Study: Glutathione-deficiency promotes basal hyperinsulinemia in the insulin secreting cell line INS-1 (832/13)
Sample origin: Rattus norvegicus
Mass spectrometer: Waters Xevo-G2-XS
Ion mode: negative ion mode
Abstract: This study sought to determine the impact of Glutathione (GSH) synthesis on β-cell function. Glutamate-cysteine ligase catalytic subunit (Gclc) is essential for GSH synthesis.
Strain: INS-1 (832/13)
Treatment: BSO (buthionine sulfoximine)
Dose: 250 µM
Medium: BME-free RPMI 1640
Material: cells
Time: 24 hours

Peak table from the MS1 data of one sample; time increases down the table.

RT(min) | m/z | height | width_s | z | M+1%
7.16 | 267.880 | 7.6e3 | 2 | - | -
7.16 | 698.285 | 6.5e3 | 2 | - | -
7.16 | 299.651 | 6.1e3 | 3 | 2 | 33
7.16 | 377.830 | 5.6e3 | 3 | - | -
7.16 | 320.904 | 5.5e3 | 3 | - | -
7.16 | 427.316 | 5.3e3 | 3 | - | -
7.17 | 177.176 | 4.6e4 | 4 | - | -
7.17 | 198.917 | 3.1e4 | 6 | - | -
7.17 | 336.873 | 2.7e4 | 3 | - | -
7.17 | 438.790 | 1.4e4 | 3 | - | -
7.17 | 335.878 | 1.0e4 | 3 | - | -
7.17 | 232.925 | 8.8e3 | 3 | - | -
7.17 | 536.767 | 7.3e3 | 2 | - | -
7.17 | 1046.211 | 7.1e3 | 3 | 1 | 43
7.17 | 267.877 | 7.0e3 | 3 | - | -
7.17 | 516.859 | 6.8e3 | 2 | - | -
7.17 | 299.858 | 6.6e3 | 3 | - | -
7.17 | 498.846 | 5.8e3 | 2 | - | -
7.17 | 444.952 | 1.3e4 | 3 | - | -
7.18 | 396.840 | 6.6e3 | 2 | - | -
7.18 | 156.935 | 1.0e4 | 7 | - | -
7.18 | 569.861 | 9.2e3 | 3 | 1 | 17
7.19 | 388.064 | 8.4e4 | 2 | 1 | 10
7.19 | 527.904 | 5.8e4 | 3 | 1 | 8
7.19 | 290.087 | 5.6e4 | 2 | - | -
7.19 | 509.988 | 3.8e4 | 3 | 1 | 15
7.19 | 318.864 | 3.4e4 | 3 | - | -
7.19 | 613.392 | 1.7e4 | 2 | - | -
7.19 | 331.949 | 1.5e4 | 3 | 1 | 12
7.19 | 300.049 | 1.4e4 | 3 | - | -
7.19 | 429.926 | 1.0e4 | 3 | 1 | 12
7.19 | 649.828 | 1.0e4 | 3 | - | -
7.19 | 491.974 | 9.6e3 | 2 | 1 | 23
7.19 | 349.962 | 8.1e3 | 3 | - | -
7.19 | 480.978 | 6.8e3 | 2 | - | -
7.19 | 340.906 | 5.9e3 | 2 | - | -
7.19 | 256.903 | 7.5e4 | 2 | - | -
7.19 | 210.027 | 6.0e4 | 2 | 1 | 4
7.19 | 370.051 | 2.3e4 | 2 | 1 | 13
7.19 | 192.018 | 1.9e4 | 2 | 1 | 7
7.19 | 112.050 | 1.6e4 | 2 | - | -
7.19 | 367.973 | 1.6e4 | 3 | - | -
7.19 | 329.987 | 1.4e4 | 3 | - | -
7.19 | 447.939 | 1.2e4 | 3 | 1 | 11
7.19 | 271.984 | 1.1e4 | 2 | - | -
7.19 | 307.150 | 1.1e4 | 6 | - | -
7.19 | 421.064 | 9.1e3 | 2 | - | -
7.19 | 482.961 | 8.6e3 | 3 | 1 | 13
7.19 | 273.073 | 6.4e3 | 3 | - | -
7.22 | 347.032 | 5.3e4 | 5 | 1 | 9
7.22 | 445.052 | 2.2e4 | 3 | 1 | 12
7.22 | 540.053 | 2.1e4 | 3 | - | -
7.22 | 215.114 | 1.9e4 | 3 | 1 | 10
7.22 | 298.069 | 6.7e3 | 3 | - | -
7.22 | 430.022 | 5.2e3 | 2 | 1 | 26
7.23 | 335.158 | 4.2e4 | 3 | 1 | 13
7.23 | 188.055 | 4.0e4 | 2 | 1 | 8
7.23 | 433.133 | 1.8e4 | 3 | 1 | 15
7.23 | 264.110 | 1.4e4 | 2 | - | -
7.23 | 170.045 | 9.9e3 | 3 | 1 | 12
7.23 | 415.989 | 6.6e3 | 6 | - | -
7.24 | 621.084 | 1.1e4 | 3 | - | -
7.24 | 380.014 | 9.1e3 | 6 | - | -
7.24 | 331.897 | 8.3e3 | 4 | - | -
7.24 | 484.029 | 5.4e3 | 2 | - | -
7.24 | 225.006 | 1.6e4 | 2 | 1 | 9
7.24 | 603.072 | 7.9e3 | 4 | - | -
7.25 | 317.056 | 2.6e4 | 3 | 1 | 10
7.25 | 282.027 | 7.3e3 | 4 | - | -
7.25 | 541.037 | 6.9e3 | 3 | - | -
7.25 | 420.197 | 1.2e4 | 3 | - | -
7.26 | 365.120 | 1.3e4 | 3 | 1 | 15
7.26 | 587.029 | 7.4e3 | 3 | 1 | 20
7.26 | 403.197 | 1.2e4 | 3 | - | -
7.26 | 622.069 | 5.7e3 | 7 | 1 | 26
7.27 | 268.900 | 6.9e4 | 3 | - | -
7.27 | 565.286 | 4.2e4 | 5 | - | -
7.27 | 565.164 | 8.1e3 | 5 | - | -
7.27 | 325.035 | 2.2e4 | 3 | 1 | 13
7.27 | 384.983 | 7.2e3 | 6 | - | -
7.28 | 248.970 | 9.8e3 | 18 | - | -
7.28 | 796.053 | 8.0e3 | 3 | 3 | 120
7.28 | 420.997 | 5.2e3 | 3 | - | -
7.29 | 1194.591 | 3.7e4 | 3 | 2 | 132
7.29 | 360.101 | 1.0e4 | 3 | 1 | 19
7.29 | 237.987 | 2.0e4 | 3 | - | -
7.29 | 293.134 | 1.2e4 | 6 | - | -
7.29 | 219.979 | 1.1e4 | 3 | - | -
7.29 | 452.034 | 1.1e4 | 3 | 1 | 17
7.29 | 292.083 | 9.8e3 | 2 | - | -
7.29 | 585.065 | 6.6e3 | 9 | 1 | 29
7.29 | 633.045 | 6.3e3 | 3 | - | -
7.29 | 151.984 | 6.1e3 | 3 | - | -
7.29 | 389.052 | 5.5e3 | 4 | - | -
7.29 | 357.077 | 5.4e3 | 3 | 1 | 20
7.30 | 401.068 | 6.7e4 | 2 | 1 | 13
7.30 | 279.944 | 8.3e3 | 3 | - | -
7.30 | 259.970 | 8.1e3 | 4 | - | -
7.30 | 217.988 | 8.0e3 | 4 | - | -
7.30 | 375.010 | 6.7e3 | 4 | - | -
7.30 | 454.109 | 6.6e3 | 3 | 1 | 35
7.30 | 196.894 | 6.1e3 | 13 | 1 | 14
7.30 | 297.956 | 5.4e3 | 3 | - | -
7.30 | 548.112 | 5.3e3 | 3 | - | -
7.30 | 514.038 | 8.3e3 | 3 | 1 | 20
7.30 | 281.027 | 7.1e3 | 4 | - | -
7.30 | 1159.071 | 6.3e3 | 2 | 2 | 113
7.31 | 285.071 | 1.4e4 | 3 | 1 | 19
7.31 | 136.963 | 1.3e4 | 13 | - | -
7.31 | 565.481 | 9.3e3 | 5 | - | -
7.31 | 276.018 | 7.1e3 | 2 | - | -
7.31 | 514.033 | 6.5e3 | 3 | 1 | 25
7.31 | 427.146 | 7.2e3 | 3 | 1 | 25
7.32 | 457.157 | 8.7e3 | 3 | 1 | 22
7.32 | 388.055 | 7.8e3 | 4 | - | -
7.33 | 778.152 | 1.1e4 | 2 | 1 | 31
7.33 | 619.069 | 1.9e4 | 2 | 1 | 21
7.33 | 422.140 | 9.2e3 | 3 | - | -
7.33 | 388.572 | 7.3e3 | 3 | 1 | 11
7.33 | 959.464 | 5.9e3 | 3 | 2 | 90
7.33 | 453.070 | 5.5e3 | 4 | - | -
7.34 | 333.094 | 3.4e4 | 2 | - | -
7.34 | 381.114 | 2.5e4 | 3 | 1 | 12
7.34 | 315.084 | 1.8e4 | 3 | - | -
7.34 | 274.055 | 7.4e3 | 3 | - | -
7.34 | 453.078 | 6.2e3 | 3 | - | -
7.35 | 248.970 | 9.2e3 | 3 | - | -
7.35 | 449.068 | 6.8e3 | 3 | 1 | 21
7.35 | 463.167 | 5.9e3 | 3 | - | -
7.36 | 325.183 | 4.6e4 | 11 | 1 | 17
7.36 | 314.880 | 2.9e4 | 12 | - | -
7.36 | 241.013 | 1.5e4 | 3 | - | -
7.36 | 346.088 | 1.4e4 | 2 | 1 | 17
7.36 | 339.200 | 6.4e3 | 12 | - | -
7.36 | 388.058 | 1.3e4 | 4 | - | -
7.37 | 296.869 | 4.5e4 | 17 | - | -
7.37 | 278.859 | 8.8e3 | 3 | - | -
7.37 | 294.879 | 6.8e3 | 6 | 1 | 17
7.37 | 271.057 | 5.8e4 | 2 | 1 | 10
7.37 | 234.914 | 3.4e4 | 7 | - | -
7.37 | 387.045 | 2.8e4 | 10 | - | -
7.37 | 289.068 | 2.5e4 | 3 | - | -
7.37 | 374.847 | 1.5e4 | 6 | 1 | 16
7.37 | 248.973 | 9.6e3 | 14 | - | -
7.38 | 356.988 | 1.7e4 | 3 | 1 | 11
7.38 | 404.128 | 1.5e4 | 3 | - | -
7.38 | 311.168 | 1.4e4 | 11 | 1 | 18
7.38 | 252.924 | 5.4e3 | 7 | - | -
7.38 | 608.078 | 5.4e3 | 9 | 1 | 24
7.38 | 228.051 | 3.4e4 | 2 | 1 | 10
7.38 | 246.061 | 2.4e4 | 2 | - | -
7.38 | 877.324 | 2.3e4 | 2 | 1 | 38
7.38 | 383.074 | 1.2e4 | 3 | 1 | 21
7.38 | 536.069 | 1.0e4 | 3 | 1 | 20
7.39 | 519.051 | 7.7e3 | 3 | 1 | 17
7.39 | 319.957 | 5.5e3 | 3 | - | -
7.39 | 336.998 | 5.3e3 | 4 | - | -
7.39 | 322.045 | 7.0e4 | 3 | - | -
7.39 | 188.056 | 1.2e4 | 3 | - | -
7.39 | 548.088 | 5.7e3 | 3 | - | -
7.40 | 322.994 | 1.9e4 | 2 | - | -
7.40 | 713.259 | 6.8e3 | 3 | 2 | 49
7.40 | 545.979 | 2.0e4 | 2 | 1 | 12
7.40 | 712.761 | 1.0e4 | 2 | 2 | 69
7.40 | 505.988 | 6.1e3 | 3 | - | -
7.41 | 408.010 | 8.6e4 | 3 | 1 | 10
7.41 | 448.004 | 3.4e4 | 3 | 1 | 12
7.41 | 853.053 | 2.1e4 | 2 | 1 | 29
7.41 | 467.976 | 1.4e4 | 3 | 1 | 16
7.41 | 875.032 | 8.8e3 | 2 | 1 | 24
7.41 | 405.080 | 8.2e3 | 2 | - | -
7.41 | 328.043 | 7.3e3 | 3 | - | -
7.41 | 442.012 | 6.8e3 | 3 | - | -
7.41 | 572.077 | 8.6e4 | 2 | 1 | 15
7.41 | 503.999 | 4.5e4 | 3 | 1 | 13
7.41 | 243.019 | 3.6e4 | 2 | - | -
7.41 | 187.107 | 1.6e4 | 5 | - | -
7.41 | 485.987 | 1.1e4 | 3 | 1 | 21
7.41 | 1023.496 | 6.1e3 | 3 | 2 | 108
7.41 | 565.955 | 5.4e3 | 2 | - | -
7.42 | 427.401 | 5.3e4 | 3 | - | -
7.42 | 390.116 | 3.9e4 | 3 | 1 | 15
7.42 | 386.048 | 5.3e3 | 2 | - | -
7.42 | 354.062 | 3.9e4 | 2 | 1 | 13
7.42 | 372.105 | 1.6e4 | 3 | 1 | 18
7.42 | 427.612 | 1.5e4 | 3 | - | -
7.42 | 404.056 | 6.7e3 | 2 | - | -
7.42 | 576.195 | 5.7e3 | 3 | 1 | 37
7.43 | 262.058 | 1.8e4 | 3 | - | -
7.43 | 146.045 | 1.8e4 | 5 | 1 | 8
7.43 | 629.136 | 1.6e4 | 2 | - | -
7.43 | 631.069 | 7.7e3 | 3 | 1 | 22
7.44 | 408.124 | 4.5e4 | 5 | 1 | 16
7.44 | 244.045 | 1.7e4 | 2 | - | -
7.44 | 440.139 | 1.6e4 | 2 | 1 | 21
7.44 | 467.090 | 1.2e4 | 2 | 1 | 24
7.44 | 537.185 | 1.1e4 | 3 | 1 | 39
7.44 | 128.034 | 9.8e3 | 8 | - | -
7.45 | 401.069 | 3.2e4 | 3 | 1 | 14
7.45 | 346.056 | 2.3e4 | 3 | 1 | 14
